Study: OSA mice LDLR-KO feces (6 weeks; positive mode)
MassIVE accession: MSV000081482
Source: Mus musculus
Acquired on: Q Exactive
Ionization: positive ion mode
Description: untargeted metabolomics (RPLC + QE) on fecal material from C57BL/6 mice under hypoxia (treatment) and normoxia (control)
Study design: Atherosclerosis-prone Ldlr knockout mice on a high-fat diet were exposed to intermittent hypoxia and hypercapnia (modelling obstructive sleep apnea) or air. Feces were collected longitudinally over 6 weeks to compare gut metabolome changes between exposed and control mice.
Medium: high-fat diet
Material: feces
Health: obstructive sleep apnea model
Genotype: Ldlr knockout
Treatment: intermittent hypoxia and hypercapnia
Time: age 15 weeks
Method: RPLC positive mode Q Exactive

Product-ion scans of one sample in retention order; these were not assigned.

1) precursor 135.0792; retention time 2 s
56.0374 (0.022) / 83.0241 (0.032) / 84.0319 (0.114) / 91.0542 (0.026) / 93.0447 (1.000) / 94.0526 (0.830) / 95.0557 (0.053) / 95.0604 (0.044)
135.0794 (0.614)

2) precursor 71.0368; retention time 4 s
55.0547 (0.225) / 56.9653 (1.000) / 57.0578 (0.067) / 58.5050 (0.040) / 60.9581 (0.050) / 67.5102 (0.233)

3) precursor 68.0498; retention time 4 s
50.8206 (0.035) / 51.9408 (0.037) / 53.0028 (0.050) / 54.2885 (0.041) / 55.9349 (0.797) / 56.9653 (1.000) / 63.1026 (0.035) / 68.0502 (0.249)

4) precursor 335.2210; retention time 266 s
81.0699 (0.576) / 93.0699 (0.395) / 95.0854 (0.565) / 107.0856 (0.587) / 109.1012 (0.669) / 119.0856 (0.388) / 121.1013 (0.468) / 123.1168 (0.553)
133.1013 (0.472) / 135.1180 (0.367) / 145.1013 (0.369) / 147.1169 (0.443) / 149.0962 (0.480) / 159.1172 (0.480) / 253.1949 (0.669) / 259.2091 (0.669)
271.2050 (1.000) / 287.2004 (0.522) / 299.2047 (0.366) / 301.2209 (0.356) / 305.2102 (0.566) / 317.2104 (0.972)

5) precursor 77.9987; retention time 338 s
52.0187 (1.000) / 53.0031 (0.041) / 55.0187 (0.057) / 61.0115 (0.044) / 63.9981 (0.128) / 72.9373 (0.181)

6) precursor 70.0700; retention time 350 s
52.0188 (0.117) / 53.0027 (0.188) / 54.0343 (0.907) / 55.0183 (0.170) / 55.0421 (0.481) / 56.0499 (0.164) / 68.0498 (1.000)
